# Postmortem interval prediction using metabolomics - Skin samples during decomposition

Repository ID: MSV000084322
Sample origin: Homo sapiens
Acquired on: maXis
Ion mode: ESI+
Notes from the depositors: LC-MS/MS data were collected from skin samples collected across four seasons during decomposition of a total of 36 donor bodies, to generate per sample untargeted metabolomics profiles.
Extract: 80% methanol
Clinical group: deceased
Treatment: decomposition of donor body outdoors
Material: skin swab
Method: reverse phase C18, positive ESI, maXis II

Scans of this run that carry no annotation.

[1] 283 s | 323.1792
[97.0994,100%] [119.0899,79%] [137.0998,80%] [143.1076,84%] [165.0933,68%] [171.1077,87%] [177.9851,94%] [181.0662,49%] [193.0645,62%] [199.1492,50%] [204.1224,39%] [205.1056,45%] [223.1353,66%] [225.0594,23%] [234.1955,87%] [243.0807,37%] [247.0735,84%] [247.1909,62%] [265.2095,35%] [266.2224,80%] [279.0912,59%] [285.1843,35%] [288.0676,50%] [289.0909,78%] [289.1728,61%] [291.2042,50%] [292.1793,59%] [297.1767,41%] [305.1668,61%] [305.2400,50%] [306.2070,44%] [307.1763,43%] [321.0991,87%] [321.1572,70%] [321.2030,61%] [321.2473,70%]

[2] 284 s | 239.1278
[105.0344,24%] [106.0364,22%] [117.0915,41%] [133.0873,22%] [137.0824,15%] [151.1132,21%] [163.0734,100%] [164.0861,30%] [165.0794,17%] [167.1047,14%] [205.1388,24%] [216.9548,20%] [217.1785,5%] [222.0526,18%] [223.2391,16%]

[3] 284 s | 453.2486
[86.8734,6%] [104.9671,7%] [118.8429,6%] [126.0982,8%] [141.0939,10%] [151.0647,9%] [151.1111,7%] [193.1129,6%] [203.1377,7%] [205.0988,5%] [208.1015,7%] [209.0532,6%] [221.1505,5%] [227.1352,5%] [233.0772,6%] [245.1103,6%] [251.0955,5%] [252.1075,8%] [253.1272,7%] [265.1471,7%] [275.1635,8%] [276.2039,12%] [285.1523,10%] [289.1725,6%] [291.0646,5%] [294.1659,6%] [308.2010,6%] [338.1021,7%] [392.2498,5%] [393.1913,7%] [393.2238,6%] [436.2871,6%] [451.1314,10%] [451.1641,6%] [451.2632,32%] [453.2429,100%]

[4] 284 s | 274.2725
[99.0466,72%] [99.0786,41%] [107.0895,60%] [149.0129,62%] [221.0736,57%] [230.0818,45%] [255.1391,35%] [256.2425,100%] [257.0622,35%] [272.2381,41%]

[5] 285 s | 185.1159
[95.0821,6%] [105.0298,7%] [125.0548,12%] [160.9833,5%] [163.1181,8%] [167.1104,14%] [167.1492,12%] [185.1141,100%]

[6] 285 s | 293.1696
[100.1287,5%] [105.0275,13%] [123.0338,11%] [123.0830,11%] [145.0474,9%] [154.0891,10%] [177.0445,7%] [181.0135,5%] [183.0693,9%] [183.0997,14%] [189.0289,13%] [189.1148,8%] [191.1439,15%] [195.0326,15%] [199.1218,9%] [202.1256,10%] [223.1306,14%] [230.1669,16%] [232.0783,14%] [235.1346,15%] [245.0782,10%] [247.2208,6%] [252.1837,7%] [269.8912,10%] [277.1790,9%] [291.0703,12%] [291.1274,13%] [291.1589,10%] [293.1717,100%]

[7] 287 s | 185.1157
[116.1059,6%] [142.1439,6%] [167.0950,6%] [185.1141,100%]

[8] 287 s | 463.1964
[85.0649,8%] [95.0757,9%] [95.0864,6%] [155.0699,6%] [157.0914,7%] [164.0822,6%] [191.0986,7%] [201.1404,6%] [207.1280,6%] [209.0187,6%] [227.1024,6%] [228.1120,8%] [233.0876,7%] [237.1608,9%] [243.1088,7%] [245.1405,8%] [249.1484,6%] [255.1846,6%] [262.1021,6%] [262.2489,6%] [273.1713,8%] [275.1325,6%] [279.0774,6%] [280.2769,10%] [307.0536,9%] [307.0818,6%] [321.1369,7%] [385.1898,6%] [443.1909,6%] [443.2411,17%] [444.2555,7%] [445.2914,6%] [461.2065,9%] [461.2515,16%] [461.3007,9%] [463.1954,100%]

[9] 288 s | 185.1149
[120.9805,15%] [159.9723,9%] [167.0796,10%] [167.1038,19%] [181.0073,20%] [185.1131,100%]

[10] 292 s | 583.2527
[123.1144,12%] [157.0874,8%] [168.9946,9%] [179.0957,8%] [186.1199,9%] [189.1122,7%] [190.9801,8%] [191.0982,8%] [209.0795,11%] [227.1204,13%] [245.1504,8%] [247.0892,8%] [253.1025,14%] [261.1160,10%] [264.1326,10%] [267.1253,15%] [267.1566,23%] [269.1257,12%] [280.2671,10%] [304.2304,8%] [322.1769,9%] [333.2004,10%] [337.1060,100%] [338.0981,20%] [338.1816,8%] [363.2348,10%] [365.1134,9%] [377.2346,11%] [410.2039,11%] [433.1921,8%] [522.2832,9%] [564.3295,8%] [580.3005,11%] [580.3476,10%] [581.2756,38%] [581.3461,30%]

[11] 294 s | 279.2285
[93.0692,37%] [95.0697,43%] [95.0875,87%] [108.0854,43%] [109.0985,43%] [120.0853,36%] [121.1023,33%] [127.1153,67%] [135.0780,31%] [135.1193,88%] [141.1307,32%] [145.1010,31%] [149.0443,32%] [151.1044,54%] [167.1085,38%] [167.1431,43%] [174.1274,36%] [175.1544,34%] [191.1398,95%] [195.0462,34%] [195.1147,39%] [199.1517,41%] [203.0856,32%] [219.1723,60%] [232.1301,32%] [233.2104,87%] [236.1466,32%] [238.1932,39%] [239.1685,46%] [243.2012,34%] [245.2297,36%] [261.2121,100%] [262.2281,46%] [263.1972,37%] [263.2275,34%] [277.1753,38%]

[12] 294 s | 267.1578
[123.0479,7%] [125.1000,16%] [137.1306,8%] [153.0934,10%] [172.1171,6%] [179.1285,9%] [179.1516,13%] [180.1040,10%] [189.0450,9%] [195.1393,9%] [197.0086,16%] [209.1286,11%] [230.2032,11%] [249.1104,18%] [249.1766,16%] [251.2066,8%] [265.1340,15%] [265.2258,13%] [267.1542,100%]

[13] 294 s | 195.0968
[95.0851,16%] [163.0401,13%] [167.1134,16%] [179.1142,12%] [195.0988,100%]

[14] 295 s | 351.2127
[121.1077,8%] [137.1376,6%] [159.0702,10%] [165.0894,8%] [173.1287,11%] [187.0587,6%] [192.1086,10%] [209.1508,6%] [222.0415,8%] [232.0852,9%] [237.0820,7%] [241.1859,9%] [249.1461,7%] [251.1698,12%] [291.1579,8%] [299.0804,11%] [306.0983,7%] [331.2164,5%] [332.3282,11%] [333.7875,3%] [335.2219,10%] [347.8892,3%] [349.1360,11%] [349.1899,36%] [349.2453,8%] [349.3614,2%] [351.2108,100%]

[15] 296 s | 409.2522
[105.0363,14%] [123.0413,18%] [167.0860,16%] [170.1618,18%] [175.0992,18%] [181.0892,17%] [183.0972,21%] [197.1142,14%] [201.1301,17%] [215.1364,19%] [225.1517,17%] [226.1776,14%] [228.1606,18%] [233.0848,13%] [236.1019,16%] [249.1449,16%] [259.1736,14%] [269.1904,15%] [271.2022,12%] [279.1399,14%] [292.2013,15%] [312.2272,17%] [321.2473,15%] [339.2140,18%] [340.2572,21%] [347.1414,14%] [347.2200,15%] [352.2591,12%] [357.2311,13%] [368.1447,13%] [369.1984,14%] [385.2043,19%] [391.2504,33%] [407.2064,31%] [407.2440,36%] [409.2581,100%]

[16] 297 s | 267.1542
[128.1059,78%] [137.0811,96%] [155.1011,82%] [157.0863,72%] [169.0743,100%] [192.0470,59%] [209.0901,47%] [212.9994,76%] [215.0063,74%] [215.0302,40%] [230.0241,57%] [247.0839,65%] [250.1932,100%] [251.1934,50%] [265.0999,76%]

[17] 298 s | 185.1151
[102.0840,13%] [123.1228,16%] [161.9419,8%] [167.1472,15%] [185.1111,100%]

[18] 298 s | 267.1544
[105.0332,65%] [109.0967,77%] [161.1328,100%] [188.0400,76%] [231.0553,56%] [231.1297,87%] [249.1507,94%] [250.1802,81%] [251.2073,63%] [265.1387,86%] [265.2577,26%]

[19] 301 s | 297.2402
[83.0832,12%] [95.0858,19%] [107.0896,14%] [122.0998,13%] [125.0624,12%] [127.0825,13%] [127.1199,14%] [133.0780,14%] [142.1287,11%] [143.0676,23%] [151.1072,12%] [151.1457,21%] [159.1214,13%] [161.1345,26%] [162.1368,12%] [167.1139,23%] [174.1194,16%] [175.1455,14%] [177.1181,15%] [183.1391,23%] [192.1848,14%] [207.1729,11%] [214.9042,15%] [233.0016,15%] [233.2221,34%] [239.2367,21%] [256.1003,12%] [257.2411,13%] [261.1615,11%] [261.2156,83%] [262.2172,18%] [277.1762,16%] [277.2191,36%] [279.1585,14%] [279.2289,100%] [280.2263,25%]

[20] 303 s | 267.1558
[143.1162,4%] [145.1121,6%] [151.1089,2%] [153.0673,13%] [163.0851,5%] [171.1002,10%] [203.1004,9%] [203.1886,8%] [209.0569,9%] [248.1328,7%] [249.1115,7%] [249.1513,16%] [251.1992,11%] [267.1554,100%]

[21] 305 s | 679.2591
[337.1040,51%] [338.1051,13%] [365.1345,100%] [366.1429,24%] [367.1399,4%]

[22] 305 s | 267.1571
[109.0760,7%] [157.1171,9%] [167.1112,10%] [189.1648,8%] [193.0902,7%] [195.1690,6%] [199.0078,7%] [205.1992,9%] [208.1448,12%] [215.1379,7%] [215.1823,12%] [231.1385,12%] [247.1750,7%] [251.1050,5%] [251.1726,6%] [251.1958,7%] [267.1540,100%]

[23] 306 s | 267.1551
[173.0853,56%] [207.0479,62%] [207.1375,33%] [231.1452,50%] [249.1461,100%] [250.1476,35%] [264.7404,12%] [264.8152,21%] [265.1158,55%] [265.1826,62%] [265.2556,52%]

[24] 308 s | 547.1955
[233.0768,20%] [234.0867,5%] [337.0999,100%] [338.0963,15%] [339.1119,4%] [385.2222,5%] [545.3526,17%]

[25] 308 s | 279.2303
[91.0542,89%] [91.1076,20%] [93.0663,69%] [119.0775,46%] [121.1078,61%] [141.1299,60%] [159.0636,42%] [161.1434,60%] [163.0873,56%] [167.1085,54%] [176.1564,38%] [177.1354,75%] [180.0870,71%] [194.0875,35%] [195.1380,27%] [197.0169,36%] [209.1292,46%] [217.1672,54%] [224.1615,66%] [233.1379,47%] [237.1359,46%] [239.1987,40%] [239.2732,26%] [243.0115,70%] [251.2310,66%] [260.2030,26%] [263.1767,100%] [273.1357,57%] [277.2194,24%]

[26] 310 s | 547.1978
[95.0466,5%] [97.0831,5%] [206.1221,5%] [211.1328,6%] [227.1279,4%] [233.0810,17%] [234.0898,4%] [275.1236,6%] [307.1919,4%] [335.2229,7%] [337.0046,4%] [337.1039,100%] [337.2201,6%] [338.1106,26%] [338.2405,6%] [339.1067,4%] [419.2359,4%] [527.3427,4%] [545.2929,8%] [545.3647,7%]

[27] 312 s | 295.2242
[99.0443,16%] [99.0725,26%] [100.0845,31%] [109.0635,16%] [113.0792,14%] [113.0982,19%] [135.0956,13%] [135.1144,14%] [143.0666,12%] [149.1378,12%] [150.9969,16%] [165.0920,13%] [177.1186,22%] [179.1428,10%] [181.1255,11%] [190.1567,22%] [193.1206,15%] [193.1577,15%] [195.0876,15%] [229.1469,13%] [236.1658,14%] [237.1243,14%] [241.1854,13%] [245.1208,21%] [260.1646,15%] [260.1964,14%] [265.2241,10%] [276.1902,16%] [277.1770,23%] [277.2126,100%] [278.1944,11%] [278.2221,18%] [279.1389,10%] [279.2320,79%] [293.1286,14%] [293.1940,15%]

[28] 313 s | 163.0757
[105.0340,16%] [163.0750,100%]

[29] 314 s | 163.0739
[102.1007,17%] [105.0332,31%] [106.0416,16%] [115.9200,6%] [163.0777,100%]

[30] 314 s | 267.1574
[97.1054,48%] [99.0775,58%] [107.0836,39%] [165.1000,35%] [203.1760,39%] [209.1135,52%] [249.1385,50%] [249.1883,100%] [249.2163,65%]

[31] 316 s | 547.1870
[233.0761,24%] [335.2207,5%] [337.1027,100%] [337.2351,8%] [338.1007,12%] [545.2814,6%] [545.3045,7%] [545.3454,10%]

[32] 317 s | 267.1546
[95.0831,22%] [151.1103,62%] [152.1137,82%] [196.0993,84%] [197.1101,45%] [211.1627,43%] [220.1783,100%] [221.1918,68%] [223.1903,49%] [231.1252,49%] [238.1983,47%] [245.0946,86%] [249.1481,75%] [251.0614,69%] [251.1430,56%] [251.2016,30%] [265.1289,93%] [265.1692,17%]

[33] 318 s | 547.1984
[233.0788,27%] [335.2226,9%] [337.0400,6%] [337.1048,100%] [337.2348,5%] [338.1099,20%] [529.2937,5%] [545.3619,19%]

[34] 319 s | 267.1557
[123.1044,5%] [141.0883,25%] [147.0829,26%] [180.0860,18%] [203.1032,21%] [209.1524,17%] [232.1743,12%] [249.1645,16%] [251.1318,9%] [251.1828,12%] [260.1205,17%] [263.0816,18%] [267.1533,100%]

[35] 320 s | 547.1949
[185.1428,4%] [233.0757,30%] [234.0807,6%] [335.2189,10%] [336.9646,4%] [337.1024,100%] [337.2153,10%] [338.1099,29%] [339.1038,4%] [545.3447,10%]

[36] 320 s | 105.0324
[104.0511,19%] [105.0053,33%] [105.0354,100%] [105.0620,20%]

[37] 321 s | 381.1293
[99.0809,19%] [105.0336,18%] [109.1023,28%] [149.0619,15%] [159.0526,12%] [181.0709,13%] [187.1095,18%] [189.1042,4%] [191.0611,21%] [193.1147,12%] [205.0873,13%] [225.1053,12%] [235.1286,15%] [247.1411,11%] [255.1965,6%] [259.1283,12%] [275.0436,11%] [283.1308,14%] [291.1522,9%] [291.1967,22%] [303.2387,11%] [321.2176,4%] [339.1643,15%] [345.2138,7%] [356.2172,9%] [357.1433,11%] [357.2361,15%] [363.2105,10%] [365.2204,16%] [379.0813,16%] [379.1215,55%] [379.2110,22%] [379.2368,31%] [381.1254,100%]

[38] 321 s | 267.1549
[80.9371,9%] [95.0870,9%] [147.1167,10%] [180.1903,11%] [182.0500,7%] [195.0783,15%] [208.1515,10%] [209.1680,2%] [213.1315,10%] [237.0984,5%] [239.0533,10%] [243.1148,10%] [250.1787,8%] [251.1711,4%] [251.1940,8%] [258.9793,8%] [265.1968,10%] [267.1556,100%]

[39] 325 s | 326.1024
[85.0342,18%] [99.0272,21%] [105.0302,28%] [123.0829,24%] [137.1026,34%] [139.0726,26%] [149.0105,21%] [149.0624,100%] [150.0541,19%] [167.0706,30%] [169.1085,20%] [174.1228,21%] [183.1006,30%] [207.0553,27%] [217.1871,16%] [225.0471,12%] [279.1972,29%] [289.2079,20%] [304.0845,30%] [306.1888,28%] [307.2125,20%] [307.2670,14%] [309.1917,26%] [309.2425,25%] [310.3199,10%] [324.1913,8%] [324.3010,34%]

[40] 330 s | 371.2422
[93.0495,6%] [95.0787,3%] [97.1048,9%] [105.0368,4%] [107.0921,3%] [123.1118,4%] [125.0647,4%] [125.0985,13%] [127.1124,6%] [141.1254,4%] [169.1168,4%] [171.1021,12%] [189.1125,25%] [201.0739,3%] [207.1104,5%] [209.1459,3%] [227.0954,4%] [227.1340,5%] [245.0741,4%] [245.1875,3%] [249.1924,4%] [251.1771,3%] [261.0869,4%] [268.2632,5%] [274.0640,3%] [282.2690,4%] [293.2111,3%] [296.2393,3%] [331.0518,3%] [335.2509,4%] [351.2107,3%] [351.2604,3%] [354.2397,4%] [369.1548,4%] [369.2645,10%] [371.2412,100%]
